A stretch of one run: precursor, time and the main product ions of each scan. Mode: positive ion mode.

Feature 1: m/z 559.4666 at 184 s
#,Mass,relative abundance
1,559.4731,100
2,375.0964,8
3,503.1415,7
4,358.0764,6
5,461.3839,5
6,284.0622,4
7,541.4476,4
8,225.0638,4
9,137.1338,3
10,147.1155,2

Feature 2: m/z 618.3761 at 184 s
#,Mass,relative abundance
1,618.3773,100
2,88.1137,72
3,531.2781,16
4,337.2367,11
5,119.0847,8
6,161.1361,7
7,573.3226,5
8,574.1583,4
9,295.1713,4
10,184.0707,3

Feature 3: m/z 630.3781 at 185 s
#,Mass,relative abundance
1,630.3829,100
2,531.2718,88
3,100.1107,21
4,373.1013,21
5,119.0860,19
6,357.0609,18
7,100.1173,12
8,478.1939,11
9,263.1214,10
10,366.1521,9

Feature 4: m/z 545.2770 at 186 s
#,Mass,relative abundance
1,435.1644,100
2,229.0029,68
3,545.2776,50
4,397.2075,9
5,165.0298,6
6,183.0367,4
7,228.0868,2
8,183.0486,2

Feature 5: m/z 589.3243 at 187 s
#,Mass,relative abundance
1,589.3318,100
2,59.0646,40
3,441.2235,12
4,466.9817,9

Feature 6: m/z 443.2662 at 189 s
#,Mass,relative abundance
1,323.2244,100
2,341.2379,55
3,383.2468,28
4,309.2086,22
5,443.2630,16
6,401.2440,5
7,401.2727,5
8,327.2113,4
9,383.1743,3
10,383.2669,3

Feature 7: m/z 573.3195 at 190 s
#,Mass,relative abundance
1,573.3141,100
2,161.1295,46
3,119.0868,16
4,133.0590,9
5,133.1029,5
6,305.1743,5
7,133.0940,3

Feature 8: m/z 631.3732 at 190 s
#,Mass,relative abundance
1,631.3676,100
2,357.0717,7
3,59.0619,7
4,518.0450,6

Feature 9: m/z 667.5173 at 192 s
#,Mass,relative abundance
1,667.5147,100
2,323.2250,24
3,309.2094,22
4,607.4946,21
5,341.2378,13
6,327.2221,9
7,383.2493,7
8,625.5178,3
9,359.2478,2
10,345.2295,1

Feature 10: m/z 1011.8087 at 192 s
#,Mass,relative abundance
1,667.5176,100
2,1011.8099,97
3,727.5385,12
4,951.7847,5
5,685.5261,4
6,653.5023,3
7,309.2093,3
8,635.4924,2
9,401.2588,2
10,383.2481,2

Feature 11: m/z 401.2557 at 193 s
#,Mass,relative abundance
1,323.2219,100
2,289.0714,91
3,341.2361,25
4,383.3190,24
5,401.2610,12
6,378.2324,12
7,384.2908,6

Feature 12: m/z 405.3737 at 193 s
#,Mass,relative abundance
1,387.3555,100
2,323.2268,91
3,345.1922,47
4,277.2198,42
5,275.1605,42

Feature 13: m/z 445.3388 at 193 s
#,Mass,relative abundance
1,343.2429,100
2,329.2427,79
3,342.2400,64
4,325.2271,50
5,311.2112,34
6,311.2188,15
7,385.1850,9

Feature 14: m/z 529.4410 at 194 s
#,Mass,relative abundance
1,323.2274,100
2,167.0620,48
3,184.9956,25

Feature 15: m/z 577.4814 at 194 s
#,Mass,relative abundance
1,577.4777,100
2,559.4700,89
3,405.3716,19
4,541.4574,19
5,449.3630,13
6,419.3872,13
7,517.2576,13
8,357.3181,11
9,265.2172,9
10,431.3509,9

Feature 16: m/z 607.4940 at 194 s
#,Mass,relative abundance
1,323.2261,100
2,607.4895,68
3,341.2311,57
4,431.3861,12
5,487.2230,8
6,359.2576,7
7,572.4412,7
8,572.4683,7
9,323.1964,3
10,165.0968,1

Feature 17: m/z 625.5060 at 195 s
#,Mass,relative abundance
1,432.3907,100
2,165.0897,41
3,431.3892,20
4,166.0962,14
5,565.3738,8
6,431.0110,7
7,590.4039,7
8,608.3690,5
9,608.4213,5
10,608.5118,5

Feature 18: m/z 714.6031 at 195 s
#,Mass,relative abundance
1,697.3604,100
2,655.3134,86
3,369.2877,69
4,714.5965,68
5,679.5630,68
6,368.2876,59
7,427.3256,51
8,367.2811,45
9,370.2877,25
10,599.2452,21

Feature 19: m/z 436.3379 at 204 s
#,Mass,relative abundance
1,149.0230,100
2,436.3390,84
3,391.2854,54
4,289.9846,35
5,256.9664,22
6,229.9333,19
7,401.3192,13
8,419.3494,13
9,279.1592,12
10,271.9837,12

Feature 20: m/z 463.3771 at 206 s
#,Mass,relative abundance
1,238.1700,100
2,463.3738,99
3,237.1645,79
4,209.1165,47
5,446.2849,37
6,177.0905,37
7,445.3596,33
8,195.1249,15
9,131.0799,15
10,237.1908,11

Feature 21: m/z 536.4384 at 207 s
#,Mass,relative abundance
1,478.3882,100
2,281.0555,64
3,460.3845,39
4,503.1142,31
5,442.3660,18
6,442.3768,18
7,299.0616,14
8,415.0482,12
9,519.1495,12
10,478.4083,10

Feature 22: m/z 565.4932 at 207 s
#,Mass,relative abundance
1,478.3916,100
2,565.4976,31
3,88.1145,17
4,460.3739,16
5,509.1877,9
6,505.2844,8
7,357.0009,7
8,505.3478,6
9,519.4297,5
10,460.3948,4

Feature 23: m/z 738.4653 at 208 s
#,Mass,relative abundance
1,738.4609,100
2,102.1276,7
3,678.3105,5
4,678.4208,5

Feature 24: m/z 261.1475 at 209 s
#,Mass,relative abundance
1,98.9754,100
2,99.9792,29
3,158.9986,29
4,141.0411,25
5,140.0022,25
6,160.0147,15
7,261.1447,15
8,201.0254,13
9,141.0084,11
10,159.0602,4

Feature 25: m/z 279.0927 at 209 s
#,Mass,relative abundance
1,98.9761,100
2,158.9974,83
3,201.0486,48
4,149.0237,36
5,159.0322,22
6,177.0067,22
7,219.0572,19
8,116.9865,12
9,177.0469,9
10,219.0141,7

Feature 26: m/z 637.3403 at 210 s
#,Mass,relative abundance
1,637.3435,100
2,581.2621,29
3,525.1753,25
4,353.1791,12
5,525.2092,5

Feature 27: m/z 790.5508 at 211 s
#,Mass,relative abundance
1,790.5577,100
2,772.5433,26
3,184.0735,21
4,496.3347,1
5,124.9972,1
6,686.3404,1
7,399.2260,1

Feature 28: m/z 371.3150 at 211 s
#,Mass,relative abundance
1,129.0534,100
2,111.0424,28
3,59.0629,22
4,147.0654,18
5,268.9810,15
6,259.1927,15
7,354.2088,14
8,241.1794,11
9,101.0617,11
10,162.9287,9

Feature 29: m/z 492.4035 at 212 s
#,Mass,relative abundance
1,102.1291,100
2,475.2969,69
3,363.1699,60
4,492.4043,45
5,419.2350,34
6,251.0450,21
7,307.1073,21
8,325.2119,10
9,475.2673,4
10,411.1080,4

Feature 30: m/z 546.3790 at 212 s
#,Mass,relative abundance
1,177.0909,100
2,546.3787,74
3,133.0625,20
4,391.4080,17
5,529.3582,15
6,427.3025,12
7,529.4396,10
8,437.4001,10
9,409.4000,10
10,133.1050,7

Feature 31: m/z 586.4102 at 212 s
#,Mass,relative abundance
1,569.3823,100
2,491.3694,36
3,119.0852,18
4,195.0340,13
5,413.2814,9
6,273.2607,8
7,135.0782,6
8,281.1307,5
9,115.0540,3
10,229.1418,2

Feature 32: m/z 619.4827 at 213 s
#,Mass,relative abundance
1,619.4819,100
2,184.0728,39
3,339.2491,5
4,465.2128,3
5,88.1142,2
6,559.2593,2
7,601.4662,1
8,125.0024,1
9,483.2307,1
10,557.2551,1

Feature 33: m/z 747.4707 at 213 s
#,Mass,relative abundance
1,618.3143,100
2,747.4740,53
3,506.1903,48
4,562.2503,41
5,674.3857,27
6,730.4376,24
7,438.1991,11
8,674.3595,9
9,276.0945,8
10,687.1904,6

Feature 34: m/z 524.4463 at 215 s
#,Mass,relative abundance
1,524.4435,100
2,184.0716,95
3,507.4317,51
4,480.3936,33
5,471.4183,33
6,506.3598,32
7,373.1913,30
8,489.4212,21
9,507.2689,19
10,489.3235,17

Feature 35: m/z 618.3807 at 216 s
#,Mass,relative abundance
1,618.3779,100
2,88.1131,33
3,506.1939,3
4,391.2974,3
5,205.1229,3
6,583.4291,2
7,577.2108,2
8,558.2487,2
9,556.2431,2
10,119.0838,2

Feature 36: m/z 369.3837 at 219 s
#,Mass,relative abundance
1,369.3833,100
2,324.3267,87
3,266.9788,9
4,150.0261,5
5,327.0729,4
6,59.0630,3
7,60.0631,3
8,71.0879,2
9,310.3168,2
10,334.2892,2

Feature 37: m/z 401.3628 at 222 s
#,Mass,relative abundance
1,383.3519,100
2,109.1016,99
3,365.3364,64
4,401.3592,48
5,289.0699,34
6,296.9484,12
7,127.1104,11
8,301.1389,7
9,239.2357,6
10,67.0613,6

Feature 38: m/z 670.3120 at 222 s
#,Mass,relative abundance
1,653.2783,100
2,597.2171,37
3,541.1576,15
4,329.0943,3
5,409.0691,3
6,485.0948,2
7,369.1769,1
8,385.1567,1

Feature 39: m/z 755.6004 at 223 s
#,Mass,relative abundance
1,397.2847,100
2,415.2854,39
3,681.5243,36
4,663.5173,26
5,695.5479,24
6,323.2232,18
7,341.2348,9
8,365.1335,7
9,457.2856,6
10,379.2122,5

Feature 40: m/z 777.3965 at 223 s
#,Mass,relative abundance
1,704.3065,100
2,760.3744,91
3,777.3942,38
4,648.2443,18
5,592.1846,11
6,163.1100,11
7,486.1458,7
8,542.2125,7
9,219.1745,4
10,413.2736,3

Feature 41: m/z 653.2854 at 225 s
#,Mass,relative abundance
1,653.2805,100
2,597.2118,36
3,541.1497,23
4,636.3209,11
5,329.0922,5
6,580.2584,4
7,485.1122,4
8,409.0584,3
9,273.0371,3
10,555.2570,2

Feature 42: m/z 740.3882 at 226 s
#,Mass,relative abundance
1,381.2966,100
2,740.3812,42
3,382.2997,20
4,88.1123,9
5,413.2597,3
6,414.2696,3
7,680.2477,3
8,382.2579,2
9,380.2737,2
10,349.1833,1

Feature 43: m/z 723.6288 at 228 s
#,Mass,relative abundance
1,365.3235,100
2,723.6334,24
3,397.2910,9
4,415.2984,7
5,557.2701,5
6,663.4086,4
7,601.2644,4
8,663.2513,3
9,364.1599,3
10,621.3930,2

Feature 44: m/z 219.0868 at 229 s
#,Mass,relative abundance
1,98.9760,100
2,158.9978,22
3,159.0335,18
4,116.9863,13
5,177.0114,7
6,56.9690,5
7,177.0413,4
8,71.9524,3
9,54.9905,3
10,99.9800,1

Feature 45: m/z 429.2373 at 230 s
#,Mass,relative abundance
1,429.2428,100
2,223.8744,4

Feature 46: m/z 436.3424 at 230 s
#,Mass,relative abundance
1,149.0231,100
2,436.3390,89
3,391.2846,88
4,279.1485,10
5,419.3650,7
6,289.9835,5
7,261.1580,5
8,167.0323,5
9,71.0859,4
10,279.1691,4

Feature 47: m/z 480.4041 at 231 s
#,Mass,relative abundance
1,88.1130,100
2,462.4026,78
3,480.4010,74
4,223.0639,49
5,445.3652,39
6,434.4047,39
7,281.0512,34
8,89.1172,33
9,371.1024,27
10,297.0802,23

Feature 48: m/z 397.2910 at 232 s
#,Mass,relative abundance
1,397.2852,100
2,149.0212,67
3,173.0426,53
4,150.0280,50
5,256.9650,25
6,380.2112,24
7,285.1671,24
8,155.0292,19
9,216.9412,9
10,150.0377,8

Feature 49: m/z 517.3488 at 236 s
#,Mass,relative abundance
1,517.3498,100
2,457.2825,19
3,413.2675,15
4,323.2301,7
5,341.2363,5
6,290.8603,3
7,127.0838,2

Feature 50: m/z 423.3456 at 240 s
#,Mass,relative abundance
1,214.9914,100
2,172.9442,75
3,405.3327,62
4,214.9183,39
5,362.8891,34
6,125.0584,22
7,135.1175,20
8,233.0059,20
9,214.9550,19
10,406.3066,18

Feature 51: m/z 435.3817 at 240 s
#,Mass,relative abundance
1,435.3828,100
2,417.3667,92
3,229.0025,53
4,379.0952,39
5,184.0751,33
6,165.0289,19
7,256.9666,19
8,392.9438,18
9,183.0419,18
10,268.9987,15

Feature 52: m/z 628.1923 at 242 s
#,Mass,relative abundance
1,355.0706,100
2,371.1014,97
3,628.1915,46
4,429.0881,27
5,445.1211,27
6,223.0643,26
7,281.0511,18
8,341.0191,15
9,266.9966,12
10,611.1765,8

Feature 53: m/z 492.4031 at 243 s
#,Mass,relative abundance
1,102.1287,100
2,363.1697,37
3,419.2462,25
4,492.3989,18
5,475.2963,14
6,307.1056,14
7,251.0492,9
8,475.3215,4
9,60.0840,4
10,269.1575,2

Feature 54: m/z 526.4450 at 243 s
#,Mass,relative abundance
1,526.4380,100
2,88.1136,78
3,327.2013,16
4,177.1120,5
5,89.0606,5
6,136.0634,3
7,221.1337,3

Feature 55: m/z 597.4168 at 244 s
#,Mass,relative abundance
1,597.4155,100
2,562.4935,14
3,317.1786,10
4,561.4711,7
5,579.3987,3
6,537.2933,3
7,219.1701,3
8,335.1841,2
9,335.2047,2
10,281.2412,2

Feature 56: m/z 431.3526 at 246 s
#,Mass,relative abundance
1,431.3534,100
2,298.2827,51
3,297.2819,40
4,174.1445,33
5,167.0716,32
6,277.1386,10
7,227.1358,9
8,189.1407,9
9,174.1519,8
10,67.0584,8

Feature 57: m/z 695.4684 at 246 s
#,Mass,relative abundance
1,695.4672,100
2,219.1711,82
3,678.4493,47
4,597.4137,19
5,580.5334,11
6,678.4664,8
7,242.1139,6
8,304.3018,6
9,203.1425,5
10,580.5521,4

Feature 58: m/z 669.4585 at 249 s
#,Mass,relative abundance
1,219.1745,100
2,669.4577,32
3,652.3704,26
4,596.3679,26
5,279.0946,26
6,237.1626,18
7,238.1687,14
8,415.2067,11
9,119.0852,10
10,652.3941,9

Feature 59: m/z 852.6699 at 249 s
#,Mass,relative abundance
1,462.3940,100
2,444.3844,72
3,852.6666,26
4,427.3566,7
5,445.3689,3
6,166.0843,3
7,391.2877,2
8,417.3745,2
9,748.4060,2
10,746.3872,2

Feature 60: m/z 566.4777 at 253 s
#,Mass,relative abundance
1,369.3517,100
2,566.4797,30
3,88.1134,14
4,161.1324,5
5,259.2400,4
6,479.3809,4
7,419.3538,4
8,548.3865,3
9,175.1493,3
10,548.3623,3

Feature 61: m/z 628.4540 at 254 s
#,Mass,relative abundance
1,371.1013,100
2,355.0701,91
3,611.4261,76
4,445.1210,40
5,223.0640,28
6,281.0511,24
7,429.0889,20
8,341.0172,19
9,266.9996,17
10,593.1606,15

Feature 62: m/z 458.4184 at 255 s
#,Mass,relative abundance
1,398.2967,100
2,458.4228,80
3,88.1131,74
4,397.3026,13
5,416.3140,10
6,293.9879,9
7,173.0368,7
8,155.0311,6
9,174.0482,2

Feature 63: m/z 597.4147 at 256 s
#,Mass,relative abundance
1,597.4235,100
2,317.1811,18
3,537.3289,16
4,319.1951,15
5,561.4880,13
6,562.4734,8
7,562.5186,5
8,544.4828,5
9,526.4561,5

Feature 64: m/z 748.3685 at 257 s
#,Mass,relative abundance
1,748.3755,100
2,219.1736,36
3,220.1767,23
4,221.1813,11
5,341.0907,10
6,222.1874,8
7,542.2112,8
8,478.2247,7
9,730.4667,3
10,353.1925,3

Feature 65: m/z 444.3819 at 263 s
#,Mass,relative abundance
1,315.1762,100
2,321.9661,61
3,165.0888,29
4,151.0779,21
5,214.9536,17

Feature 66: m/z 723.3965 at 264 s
#,Mass,relative abundance
1,723.4015,100
2,714.5460,14
3,233.1762,7
4,663.3864,7
5,175.1295,6
6,59.0644,6
7,173.1537,6
8,464.3696,5
9,291.2179,4
10,621.3902,3

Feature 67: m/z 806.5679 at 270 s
#,Mass,relative abundance
1,806.5615,100
2,788.5465,42
3,464.4452,25
4,264.2670,14
5,603.5289,14
6,415.2113,11
7,184.0723,7
8,399.2432,7
9,446.4310,7
10,414.2666,6

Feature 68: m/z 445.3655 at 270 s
#,Mass,relative abundance
1,445.3714,100
2,427.3654,73
3,428.3682,38
4,165.0910,28
5,428.3506,21
6,203.1078,16
7,399.3189,15
8,205.1244,15
9,315.0027,15
10,245.1520,15

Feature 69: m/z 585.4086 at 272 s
#,Mass,relative abundance
1,585.4145,100
2,195.0376,79
3,413.2624,19
4,116.9695,6
5,376.9919,6
6,376.9508,6
7,525.1136,4

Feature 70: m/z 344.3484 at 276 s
#,Mass,relative abundance
1,327.0793,100
2,344.3512,85
3,327.1990,16
4,215.0294,9
5,233.0370,6
6,98.9837,4
7,291.1956,4
8,152.0604,4
9,251.0000,3
10,327.0132,3

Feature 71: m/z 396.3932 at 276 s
#,Mass,relative abundance
1,149.0225,100
2,379.2109,53
3,59.0628,29
4,396.3878,8
5,249.0765,8
6,101.0589,7
7,261.1469,7
8,247.9710,5
9,55.0547,5
10,187.9230,4

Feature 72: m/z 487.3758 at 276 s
#,Mass,relative abundance
1,445.3665,100
2,487.3712,71
3,165.0874,12
4,427.3537,11
5,409.3435,7
6,59.0646,7
7,151.0799,7
8,427.3672,5
9,369.1895,5
10,191.1064,4

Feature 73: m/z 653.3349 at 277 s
#,Mass,relative abundance
1,653.3329,100
2,447.1642,18
3,245.0939,10
4,391.0949,9
5,353.1824,7
6,530.8625,5
7,241.0647,4
8,189.0309,3
9,447.1891,3
10,129.0604,1

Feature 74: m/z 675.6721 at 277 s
#,Mass,relative abundance
1,184.0729,100
2,338.3404,50
3,185.0761,44
4,186.0788,20
5,338.3651,10
6,675.6685,7
7,615.4257,6
8,124.9985,3
9,321.3292,3
10,319.2000,3

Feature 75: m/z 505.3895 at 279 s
#,Mass,relative abundance
1,505.3912,100
2,207.1393,15
3,445.3653,12
4,175.1141,11
5,59.0633,10
6,149.0202,5
7,417.1473,4
8,408.3449,4
9,238.1670,3
10,165.0916,3

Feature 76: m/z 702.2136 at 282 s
#,Mass,relative abundance
1,702.2138,100
2,644.2951,71
3,355.0686,59
4,371.1007,48
5,429.0893,48
6,643.2886,43
7,223.0629,41
8,371.1167,28
9,184.0750,16
10,445.1274,13

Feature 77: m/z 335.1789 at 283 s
#,Mass,relative abundance
1,335.1795,100
2,149.0204,40
3,205.0364,14
4,223.0530,11
5,159.0845,6
6,243.1744,4

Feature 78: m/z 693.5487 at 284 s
#,Mass,relative abundance
1,693.5421,100
2,184.0729,74
3,643.2867,27
4,565.2823,9
5,658.4055,3
6,73.0793,1

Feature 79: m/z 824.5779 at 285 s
#,Mass,relative abundance
1,806.5633,100
2,824.5734,88
3,184.0723,27
4,621.3036,25
5,704.2961,25
6,722.3120,23
7,764.3297,11
8,638.3262,9
9,720.2777,9
10,565.2510,5

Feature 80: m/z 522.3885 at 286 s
#,Mass,relative abundance
1,522.3922,100
2,350.3752,39
3,368.3846,17
4,504.3779,13
5,448.3645,6
6,487.3852,5
7,504.3504,4
8,487.3604,3
9,165.0885,3
10,350.4126,2

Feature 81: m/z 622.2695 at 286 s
#,Mass,relative abundance
1,510.1859,100
2,566.2477,72
3,509.1798,56
4,454.1234,29
5,223.0515,27
6,453.1220,23
7,565.2460,22
8,279.1137,19
9,336.1801,15
10,335.1763,14

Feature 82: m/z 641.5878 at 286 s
#,Mass,relative abundance
1,624.3165,100
2,512.1921,17
3,568.2543,17
4,511.1894,13
5,567.2499,6
6,623.3120,4
7,455.1252,4
8,456.1267,4
9,510.1859,3
10,336.1803,2

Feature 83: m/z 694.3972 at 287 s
#,Mass,relative abundance
1,694.3988,100
2,621.3060,24
3,579.5308,12
4,74.0986,10
5,565.2443,6
6,579.5431,6
7,184.0728,3
8,335.1756,2
9,509.2081,1

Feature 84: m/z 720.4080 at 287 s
#,Mass,relative abundance
1,720.4102,100
2,184.0733,24
3,621.3106,22
4,100.1141,9
5,185.0800,6
6,660.2462,3
7,660.2646,3
8,367.1028,3

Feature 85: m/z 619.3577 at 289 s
#,Mass,relative abundance
1,596.7159,100
2,509.1862,66
3,337.1573,64
4,517.3306,53
5,565.2454,28
6,559.2552,28
7,453.1064,25
8,499.1967,13
9,460.4496,13

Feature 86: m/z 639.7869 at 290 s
#,Mass,relative abundance
1,622.3099,100
2,510.1869,45
3,566.2490,37
4,509.1836,18
5,454.1251,12
6,336.1802,8
7,453.1211,8
8,223.0515,7
9,565.2452,7
10,279.1140,6

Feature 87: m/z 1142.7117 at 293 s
#,Mass,relative abundance
1,621.3100,100
2,638.3338,40
3,1142.7118,20
4,487.3772,14
5,1125.6886,14
6,680.3710,11
7,1107.6646,8
8,565.2460,6
9,679.3672,4
10,509.1957,4

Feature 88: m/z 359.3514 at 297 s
#,Mass,relative abundance
1,342.0973,100
2,136.9321,12
3,239.0032,5
4,359.3533,5
5,266.0799,4
6,214.9670,4
7,342.1252,4
8,196.9122,3
9,153.0683,3
10,88.1115,3

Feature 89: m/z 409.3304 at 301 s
#,Mass,relative abundance
1,149.0237,100
2,150.0271,53
3,392.2895,52
4,167.0336,17
5,409.3355,12
6,280.1596,9
7,151.0743,8
8,165.0933,8
9,121.0305,6
10,279.1968,6

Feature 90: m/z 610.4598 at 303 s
#,Mass,relative abundance
1,610.4675,100
2,431.3877,93
3,355.0702,33
4,165.0908,27
5,281.0569,9
6,266.9952,9
7,415.0425,8
8,490.2932,8
9,221.0840,7
10,592.4654,5

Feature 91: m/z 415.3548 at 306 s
#,Mass,relative abundance
1,415.3525,100
2,151.0749,67
3,191.1103,55
4,177.0918,55
5,205.1195,28
6,397.3624,17
7,149.0943,14
8,121.0681,13
9,355.7222,11
10,123.0773,3

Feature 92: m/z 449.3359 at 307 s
#,Mass,relative abundance
1,59.0633,100
2,449.3373,94
3,431.4202,3

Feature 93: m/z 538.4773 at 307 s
#,Mass,relative abundance
1,355.0720,100
2,281.0550,69
3,85.0309,56
4,521.4102,54
5,282.0476,50
6,521.1202,27
7,223.0718,26
8,428.3828,12
9,371.1042,11
10,88.1135,6

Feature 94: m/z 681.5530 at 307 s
#,Mass,relative abundance
1,681.5474,100
2,622.4803,32
3,498.4847,18
4,639.3188,8
5,468.4846,5
6,561.3419,5
7,474.4690,4
8,433.1576,4
9,621.3048,3
10,492.4810,2

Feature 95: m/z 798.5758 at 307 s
#,Mass,relative abundance
1,780.5530,100
2,391.2838,94
3,184.0732,50
4,149.0236,28
5,279.1619,10
6,496.3259,8
7,514.4572,6
8,167.0331,6
9,514.4357,6
10,780.4976,5

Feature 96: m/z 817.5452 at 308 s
#,Mass,relative abundance
1,817.5441,100
2,688.3947,57
3,219.1738,28
4,744.4557,21
5,632.3323,20
6,800.5162,17
7,526.2901,13
8,470.2252,10
9,163.1128,6
10,713.4834,6

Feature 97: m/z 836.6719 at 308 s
#,Mass,relative abundance
1,165.0906,100
2,818.5870,88
3,429.3736,83
4,446.3985,59
5,836.6756,57
6,776.4846,41
7,493.4835,32
8,494.4829,32
9,492.4761,20
10,776.5189,17

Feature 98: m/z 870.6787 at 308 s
#,Mass,relative abundance
1,391.2832,100
2,810.4691,22
3,697.5293,20
4,676.5436,20
5,149.0216,14
6,870.6751,11
7,279.1570,10
8,184.0749,9
9,698.5514,7
10,675.5516,7

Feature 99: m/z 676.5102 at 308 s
#,Mass,relative abundance
1,184.0739,100
2,185.0769,18
3,658.5355,3
4,125.0010,3
5,86.0977,1
6,674.3655,1

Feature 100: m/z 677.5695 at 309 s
#,Mass,relative abundance
1,184.0738,100
2,185.0765,34
3,186.0776,17
4,659.5358,4
5,125.0000,3
6,675.3677,2
7,86.0970,1

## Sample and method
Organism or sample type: Homo sapiens
Study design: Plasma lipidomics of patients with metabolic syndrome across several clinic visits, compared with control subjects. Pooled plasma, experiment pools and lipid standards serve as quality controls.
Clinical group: control
Material: plasma
Title: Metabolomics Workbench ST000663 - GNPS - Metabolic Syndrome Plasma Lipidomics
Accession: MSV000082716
